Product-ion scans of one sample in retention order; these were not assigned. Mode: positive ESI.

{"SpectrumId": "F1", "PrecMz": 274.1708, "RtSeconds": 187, "mz_values": [80.0549, 89.0607, 102.0694, 111.0702, 124.0831, 133.0862, 143.9754, 155.0974, 177.1095, 192.0941, 232.0325, 246.2380, 259.1623, 274.1708], "intensity_values": [7, 67, 25, 8, 5, 100, 5, 14, 19, 5, 6, 5, 6, 30]}

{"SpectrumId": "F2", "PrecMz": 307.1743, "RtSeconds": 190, "mz_values": [89.0603, 131.0758, 133.0856, 134.0873, 144.0765, 164.0685, 166.0909, 177.1091, 178.1192, 188.1017, 210.1154, 221.1369, 305.1567, 307.1704], "intensity_values": [100, 8, 43, 14, 78, 8, 16, 18, 14, 19, 15, 19, 9, 34]}

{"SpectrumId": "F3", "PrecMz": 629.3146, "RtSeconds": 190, "mz_values": [87.0466, 315.1588, 396.2695, 437.2360, 532.7053, 569.3120, 583.2930, 585.2762, 592.1645, 622.1216, 627.1995, 627.3212, 629.3140], "intensity_values": [1, 2, 1, 1, 1, 1, 1, 1, 1, 1, 1, 30, 100]}

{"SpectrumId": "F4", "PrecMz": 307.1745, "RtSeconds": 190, "mz_values": [89.0598, 90.0655, 131.0642, 133.0871, 144.0779, 166.0902, 177.1126, 188.1039, 210.1193, 221.1377, 232.1317, 287.1488, 305.1512, 307.1720], "intensity_values": [100, 7, 6, 57, 51, 25, 16, 12, 8, 8, 7, 10, 7, 33]}

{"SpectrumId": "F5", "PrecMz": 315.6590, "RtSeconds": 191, "mz_values": [89.0607, 163.0278, 174.0730, 189.0455, 196.0861, 207.0537, 218.1031, 227.1063, 233.0687, 240.1132, 251.0800, 277.0964, 293.1450, 315.6585], "intensity_values": [15, 6, 6, 6, 6, 7, 6, 5, 19, 8, 16, 17, 26, 100]}

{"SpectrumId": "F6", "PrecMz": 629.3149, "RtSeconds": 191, "mz_values": [569.3155, 570.3194, 627.3196, 629.3149], "intensity_values": [14, 3, 100, 49]}

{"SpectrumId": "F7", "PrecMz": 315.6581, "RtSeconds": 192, "mz_values": [89.0608, 145.0207, 174.0721, 189.0443, 205.0921, 207.0548, 218.0993, 233.0688, 249.1197, 251.0822, 271.1328, 277.0983, 293.1416, 315.6581], "intensity_values": [21, 9, 7, 13, 7, 21, 7, 20, 7, 22, 10, 19, 19, 100]}

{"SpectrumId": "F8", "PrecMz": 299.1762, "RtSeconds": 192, "mz_values": [86.0976, 133.0885, 168.0700, 170.0971, 182.0923, 196.1111, 197.1154, 198.1085, 199.1279, 207.0926, 222.1181, 239.1535, 240.1620, 299.1741], "intensity_values": [11, 6, 5, 10, 8, 9, 8, 7, 9, 6, 7, 100, 8, 80]}

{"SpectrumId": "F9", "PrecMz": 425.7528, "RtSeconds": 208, "mz_values": [89.0602, 133.0856, 144.0765, 166.0904, 177.1119, 188.1043, 210.1169, 221.1386, 232.1297, 254.1410, 406.2497, 406.7480, 417.2404, 417.7429], "intensity_values": [100, 95, 57, 59, 63, 66, 51, 28, 54, 21, 14, 14, 78, 17]}

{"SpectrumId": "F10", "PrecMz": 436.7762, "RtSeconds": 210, "mz_values": [89.0603, 133.0857, 144.0791, 155.0998, 166.0910, 177.1119, 188.1031, 199.1258, 210.1160, 221.1395, 232.1306, 243.1515, 428.2650, 435.2207], "intensity_values": [94, 100, 23, 17, 26, 59, 18, 23, 11, 33, 11, 12, 14, 16]}

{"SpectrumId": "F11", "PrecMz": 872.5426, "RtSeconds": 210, "mz_values": [87.0449, 89.0606, 113.0635, 133.0856, 175.0973, 177.1126, 265.1579, 481.2944, 694.2505, 731.2349, 855.5265, 856.5237, 857.5223, 872.5394], "intensity_values": [3, 24, 6, 50, 9, 27, 3, 3, 4, 4, 13, 5, 3, 100]}

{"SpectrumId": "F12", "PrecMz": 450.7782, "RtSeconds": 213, "mz_values": [80.0553, 87.0450, 89.0601, 102.0681, 124.0805, 131.0685, 133.0868, 146.0944, 155.1002, 175.0985, 177.1124, 199.1249, 221.1391, 243.1522], "intensity_values": [7, 18, 99, 15, 14, 6, 100, 6, 27, 5, 48, 17, 22, 5]}

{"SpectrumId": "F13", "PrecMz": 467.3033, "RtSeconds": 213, "mz_values": [89.0608, 133.0857, 166.0898, 177.1130, 188.1035, 199.1257, 210.1180, 221.1403, 232.1301, 458.7871, 459.2869, 461.2675, 465.2536, 465.7501], "intensity_values": [60, 100, 44, 43, 31, 18, 27, 17, 27, 25, 14, 31, 37, 21]}

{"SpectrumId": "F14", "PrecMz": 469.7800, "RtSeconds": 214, "mz_values": [89.0609, 102.0698, 133.0865, 144.0760, 166.0909, 177.1108, 188.1033, 210.1177, 221.1387, 232.1297, 458.7893, 459.2982, 461.2651, 461.7672], "intensity_values": [95, 14, 100, 17, 38, 23, 33, 19, 22, 24, 27, 14, 45, 29]}

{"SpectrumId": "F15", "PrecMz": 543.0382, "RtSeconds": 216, "mz_values": [265.0042, 266.0126, 268.0084, 274.9982, 276.0041, 293.9881, 295.9862, 311.9965, 313.9950, 355.9704, 356.9761, 357.9703, 358.9741, 543.0374], "intensity_values": [9, 28, 12, 9, 13, 37, 28, 16, 11, 100, 33, 58, 16, 37]}

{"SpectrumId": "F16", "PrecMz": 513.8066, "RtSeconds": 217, "mz_values": [89.0603, 133.0869, 144.0781, 166.0910, 177.1129, 188.1045, 210.1167, 221.1412, 232.1310, 254.1403, 502.8174, 505.2958, 505.7932, 506.2987], "intensity_values": [100, 80, 25, 14, 44, 27, 29, 14, 15, 25, 14, 59, 30, 14]}

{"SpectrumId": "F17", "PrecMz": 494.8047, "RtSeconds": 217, "mz_values": [87.0456, 89.0606, 102.0680, 124.0812, 131.0723, 133.0859, 155.0994, 164.1057, 177.1136, 178.1164, 199.1274, 221.1394, 243.1522, 265.1609], "intensity_values": [12, 99, 19, 16, 9, 100, 34, 7, 58, 9, 31, 26, 7, 7]}

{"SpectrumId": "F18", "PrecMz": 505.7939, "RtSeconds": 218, "mz_values": [87.0455, 89.0606, 124.0802, 133.0863, 144.0777, 155.1017, 166.0924, 177.1116, 188.1048, 210.1160, 221.1384, 232.1338, 254.1456, 265.1603], "intensity_values": [12, 90, 8, 100, 28, 13, 14, 33, 28, 16, 15, 20, 8, 8]}

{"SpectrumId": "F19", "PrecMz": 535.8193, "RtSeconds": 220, "mz_values": [89.0599, 133.0869, 144.0777, 166.0887, 177.1131, 188.1049, 210.1165, 221.1391, 254.1427, 524.8251, 525.3301, 527.3066, 527.8082, 535.8173], "intensity_values": [97, 100, 26, 32, 42, 30, 32, 22, 31, 32, 32, 78, 36, 72]}

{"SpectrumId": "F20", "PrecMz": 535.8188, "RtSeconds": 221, "mz_values": [80.0566, 89.0612, 124.0811, 133.0864, 155.0997, 166.0895, 177.1127, 193.0541, 199.1243, 210.1185, 221.1389, 527.3057, 527.8057, 535.8156], "intensity_values": [19, 100, 21, 99, 23, 29, 70, 21, 42, 15, 31, 34, 20, 27]}

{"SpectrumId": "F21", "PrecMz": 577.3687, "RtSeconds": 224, "mz_values": [89.0606, 102.0680, 133.0864, 144.0780, 166.0893, 177.1121, 210.1184, 221.1344, 232.1315, 568.8567, 569.3551, 571.3319, 575.3128, 577.3668], "intensity_values": [86, 21, 100, 20, 21, 44, 23, 28, 20, 70, 35, 48, 20, 35]}

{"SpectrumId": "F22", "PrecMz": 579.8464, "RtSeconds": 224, "mz_values": [89.0606, 133.0869, 134.0901, 144.0778, 177.1111, 188.1011, 193.0499, 221.1381, 568.8557, 569.3588, 571.3326, 571.8380, 577.3683, 579.8453], "intensity_values": [83, 98, 17, 27, 51, 16, 24, 16, 31, 33, 71, 37, 38, 100]}

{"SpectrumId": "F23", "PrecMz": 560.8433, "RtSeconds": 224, "mz_values": [87.0434, 89.0600, 102.0678, 124.0818, 133.0870, 155.0993, 177.1120, 178.1163, 199.1262, 221.1376, 237.0686, 243.1495, 265.1640, 558.2974], "intensity_values": [10, 73, 18, 12, 100, 19, 64, 6, 14, 23, 7, 9, 12, 6]}

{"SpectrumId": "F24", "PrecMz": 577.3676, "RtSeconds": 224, "mz_values": [87.0452, 89.0604, 133.0854, 177.1114, 188.1018, 193.0536, 221.1382, 232.1299, 254.1385, 568.8596, 569.3581, 571.3334, 574.7993, 575.3258], "intensity_values": [20, 58, 100, 64, 25, 19, 20, 15, 35, 33, 34, 73, 15, 20]}

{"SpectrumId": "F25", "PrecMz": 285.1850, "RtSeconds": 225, "mz_values": [95.0864, 131.0883, 139.0751, 145.1029, 155.0851, 163.0457, 182.1063, 197.1261, 211.1533, 239.1806, 243.1356, 249.1699, 282.1963, 285.1850], "intensity_values": [18, 24, 15, 20, 15, 14, 14, 18, 17, 26, 14, 19, 14, 100]}

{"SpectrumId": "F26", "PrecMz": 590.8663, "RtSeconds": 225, "mz_values": [87.0442, 89.0610, 133.0856, 144.0777, 166.0874, 177.1118, 178.1157, 188.1058, 199.1264, 210.1185, 221.1404, 582.3495, 589.3135, 590.8724], "intensity_values": [15, 95, 100, 15, 11, 57, 13, 11, 22, 11, 40, 16, 43, 14]}

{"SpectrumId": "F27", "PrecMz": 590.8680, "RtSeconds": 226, "mz_values": [87.0433, 89.0601, 133.0869, 144.0764, 166.0910, 177.1128, 188.1059, 199.1241, 221.1393, 243.1553, 254.1370, 309.1892, 589.3140, 590.8696], "intensity_values": [13, 100, 86, 16, 12, 73, 13, 31, 45, 13, 12, 13, 34, 18]}

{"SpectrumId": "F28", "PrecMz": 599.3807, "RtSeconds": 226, "mz_values": [89.0593, 103.0414, 133.0868, 144.0796, 177.1124, 221.1402, 232.1262, 254.1442, 590.8691, 591.3722, 591.8808, 593.3431, 593.8474, 599.3770], "intensity_values": [100, 16, 75, 18, 39, 16, 19, 16, 67, 34, 14, 32, 18, 42]}

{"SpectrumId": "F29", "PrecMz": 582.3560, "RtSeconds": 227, "mz_values": [89.0597, 90.0606, 103.0419, 133.0851, 146.0934, 155.1013, 175.0933, 177.1120, 178.1167, 199.1262, 221.1403, 243.1515, 576.8498, 579.3416], "intensity_values": [85, 19, 21, 100, 16, 20, 16, 74, 13, 36, 70, 15, 19, 21]}

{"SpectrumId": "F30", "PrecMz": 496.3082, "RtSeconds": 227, "mz_values": [124.9998, 184.0741, 185.0779, 185.1160, 300.0444, 337.1612, 395.2845, 398.3419, 399.3433, 416.3570, 478.2844, 493.2812, 494.2662, 496.3069], "intensity_values": [8, 61, 6, 6, 5, 5, 5, 100, 37, 9, 8, 10, 9, 20]}

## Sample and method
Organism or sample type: Homo sapiens
Mass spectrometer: maXis
Study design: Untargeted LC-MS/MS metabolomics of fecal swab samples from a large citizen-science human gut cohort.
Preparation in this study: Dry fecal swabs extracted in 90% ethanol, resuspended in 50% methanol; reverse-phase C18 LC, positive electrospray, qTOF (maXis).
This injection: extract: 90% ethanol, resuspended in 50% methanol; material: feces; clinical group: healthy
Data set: AmericanGut3K dataset
Accession: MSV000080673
